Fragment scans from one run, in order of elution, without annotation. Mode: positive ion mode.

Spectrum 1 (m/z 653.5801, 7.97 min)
(59.063, 100);
(60.065, 5);
(264.262, 10);
(293.224, 6);
(312.301, 6);
(576.566, 27);
(577.566, 14);
(594.599, 7);
(635.558, 5);
(651.528, 15)

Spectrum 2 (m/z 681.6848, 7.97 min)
(88.113, 14);
(496.276, 7);
(552.331, 13);
(594.580, 4);
(608.393, 28);
(664.454, 100);
(681.684, 48)

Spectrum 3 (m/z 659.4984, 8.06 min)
(311.036, 10);
(312.052, 4);
(413.273, 7);
(624.416, 8);
(624.576, 2);
(643.593, 6);
(659.506, 100)

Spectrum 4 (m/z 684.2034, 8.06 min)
(147.065, 2);
(207.031, 3);
(221.084, 6);
(266.999, 3);
(281.052, 4);
(295.101, 1);
(341.017, 21);
(355.069, 13);
(400.983, 3);
(429.088, 30);
(684.201, 100)

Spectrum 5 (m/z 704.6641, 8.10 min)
(59.064, 12);
(184.073, 3);
(262.256, 1);
(313.275, 1);
(392.295, 1);
(563.530, 1);
(628.603, 4);
(646.601, 1);
(702.418, 1);
(704.666, 100)

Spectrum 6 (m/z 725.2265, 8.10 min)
(59.064, 22);
(287.236, 2);
(335.122, 15);
(335.139, 23);
(361.272, 16);
(362.279, 11);
(364.278, 5);
(413.279, 8);
(506.360, 6);
(542.487, 24);
(666.458, 7);
(708.532, 4);
(725.225, 100)

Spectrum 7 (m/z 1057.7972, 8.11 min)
(667.528, 100);
(850.684, 8);
(874.609, 8);
(874.628, 6);
(998.607, 67);
(1057.786, 10)

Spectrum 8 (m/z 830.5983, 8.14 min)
(264.268, 5);
(265.270, 5);
(631.620, 7);
(632.624, 18);
(649.638, 8);
(650.637, 23);
(668.649, 6);
(770.531, 5);
(772.624, 6);
(787.561, 8);
(811.681, 5);
(812.682, 97);
(830.594, 100)

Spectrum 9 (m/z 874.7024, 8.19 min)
(184.073, 12);
(689.644, 36);
(816.646, 100)

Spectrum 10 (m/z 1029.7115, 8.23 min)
(184.072, 5);
(857.637, 8);
(981.628, 10);
(1018.725, 100);
(1019.722, 5);
(1029.717, 21)

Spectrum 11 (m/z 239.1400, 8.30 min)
(59.060, 2);
(77.041, 4);
(84.049, 3);
(84.083, 8);
(105.034, 27);
(137.054, 4);
(152.079, 4);
(155.042, 12);
(155.057, 2);
(155.112, 4);
(163.075, 46);
(170.076, 4);
(197.097, 24);
(239.143, 100)

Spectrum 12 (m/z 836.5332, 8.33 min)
(184.073, 22);
(651.533, 100);
(653.601, 8);
(695.501, 18);
(777.545, 5);
(777.591, 8);
(836.529, 61)

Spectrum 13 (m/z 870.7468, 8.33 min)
(59.064, 1);
(184.073, 2);
(252.255, 1);
(264.270, 2);
(614.617, 1);
(629.548, 1);
(632.621, 1);
(632.650, 1);
(650.652, 1);
(685.593, 1);
(685.627, 1);
(685.640, 1);
(726.483, 1);
(783.573, 1);
(785.591, 6);
(794.685, 11);
(810.491, 1);
(810.588, 2);
(812.603, 4);
(812.624, 2);
(812.657, 1);
(812.686, 1);
(812.712, 4);
(870.749, 100)

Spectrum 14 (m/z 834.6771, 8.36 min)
(184.073, 39);
(831.936, 2);
(834.672, 100)

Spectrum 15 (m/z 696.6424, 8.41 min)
(100.114, 7);
(311.295, 11);
(511.251, 7);
(579.533, 14);
(581.541, 100);
(605.622, 6);
(679.426, 16);
(696.645, 92)

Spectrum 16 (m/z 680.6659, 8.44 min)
(59.062, 12);
(495.266, 7);
(551.322, 6);
(604.600, 3);
(607.394, 9);
(663.448, 40);
(680.665, 100)

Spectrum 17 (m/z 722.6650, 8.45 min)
(59.064, 7);
(100.113, 12);
(264.268, 14);
(265.271, 10);
(579.550, 5);
(581.545, 9);
(587.600, 11);
(601.555, 7);
(604.601, 12);
(605.606, 100);
(607.550, 19);
(607.581, 6);
(623.615, 24);
(631.600, 5);
(631.644, 6);
(662.523, 5);
(705.459, 9);
(722.663, 68)

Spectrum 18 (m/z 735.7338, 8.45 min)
(88.113, 29);
(184.073, 68);
(185.076, 12);
(264.267, 4);
(630.616, 19);
(648.630, 7);
(733.227, 3);
(735.727, 100)

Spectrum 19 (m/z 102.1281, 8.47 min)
(58.068, 5);
(60.048, 50);
(60.084, 37);
(74.098, 2);
(102.130, 100)

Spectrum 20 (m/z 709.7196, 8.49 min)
(59.065, 10);
(88.113, 100);
(264.263, 27);
(319.206, 6);
(604.583, 81);
(604.610, 16);
(622.603, 49);
(664.455, 51);
(692.470, 17)

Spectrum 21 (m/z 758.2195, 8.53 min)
(147.066, 2);
(207.032, 2);
(221.085, 4);
(266.999, 1);
(281.052, 20);
(295.105, 1);
(326.966, 2);
(341.018, 9);
(355.071, 6);
(415.038, 6);
(429.089, 10);
(503.108, 15);
(758.221, 100)

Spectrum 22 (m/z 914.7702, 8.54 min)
(88.114, 5);
(778.606, 1);
(788.570, 1);
(788.626, 1);
(810.589, 1);
(813.573, 1);
(829.541, 2);
(854.538, 1);
(856.553, 1);
(856.609, 1);
(857.652, 1);
(911.835, 1);
(914.771, 100)

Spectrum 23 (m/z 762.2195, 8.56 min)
(184.073, 31);
(223.084, 1);
(281.051, 4);
(282.052, 3);
(283.048, 6);
(284.048, 2);
(341.017, 1);
(342.018, 1);
(343.017, 3);
(345.013, 1);
(357.067, 2);
(417.036, 2);
(419.027, 1);
(431.086, 3);
(432.084, 2);
(433.088, 2);
(505.105, 4);
(506.103, 3);
(507.102, 5);
(762.217, 100)

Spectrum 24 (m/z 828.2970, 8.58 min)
(88.113, 31);
(184.076, 6);
(243.080, 7);
(351.132, 6);
(352.131, 6);
(513.236, 7);
(623.497, 11);
(645.483, 73);
(646.458, 7);
(687.625, 61);
(741.470, 5);
(769.477, 92);
(828.300, 100)

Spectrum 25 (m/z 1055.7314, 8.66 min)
(885.662, 5);
(983.649, 10);
(997.739, 11);
(1009.668, 10);
(1041.709, 6);
(1042.715, 100);
(1046.756, 35);
(1047.755, 27);
(1055.739, 52)

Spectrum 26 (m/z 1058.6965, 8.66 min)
(184.073, 2);
(875.625, 1);
(886.676, 1);
(999.615, 13);
(1009.662, 2);
(1010.653, 1);
(1011.659, 1);
(1046.759, 13);
(1047.758, 22);
(1048.765, 9);
(1058.697, 100)

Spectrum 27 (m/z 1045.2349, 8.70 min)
(184.072, 24);
(550.342, 6);
(859.648, 12);
(860.668, 13);
(861.640, 5);
(861.670, 30);
(885.662, 9);
(886.667, 9);
(886.694, 5);
(983.617, 7);
(983.670, 10);
(984.623, 9);
(985.655, 27);
(1009.638, 4);
(1009.673, 12);
(1010.658, 10);
(1020.742, 100);
(1021.741, 84);
(1021.788, 8);
(1042.721, 95);
(1043.724, 96);
(1045.238, 77)

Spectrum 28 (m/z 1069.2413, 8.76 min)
(863.692, 7);
(885.672, 100);
(886.673, 31);
(1009.665, 88);
(1010.661, 44);
(1069.240, 38)

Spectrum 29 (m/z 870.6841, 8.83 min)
(184.073, 11);
(385.280, 1);
(525.431, 3);
(685.599, 1);
(726.519, 1);
(783.557, 1);
(785.590, 3);
(810.562, 1);
(810.604, 1);
(811.572, 1);
(812.615, 3);
(853.659, 1);
(853.701, 1);
(867.916, 1);
(870.691, 100)

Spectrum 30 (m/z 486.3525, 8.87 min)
(59.064, 6);
(88.114, 83);
(264.988, 4);
(383.114, 5);
(399.262, 17);
(426.188, 3);
(426.221, 11);
(469.408, 9);
(486.346, 100)

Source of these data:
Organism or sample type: Mus musculus
Study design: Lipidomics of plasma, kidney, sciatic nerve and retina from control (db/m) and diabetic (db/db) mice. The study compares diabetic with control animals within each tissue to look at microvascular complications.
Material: retina
Health: diabetic
Enos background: +/+
Genotype: db/db
Study: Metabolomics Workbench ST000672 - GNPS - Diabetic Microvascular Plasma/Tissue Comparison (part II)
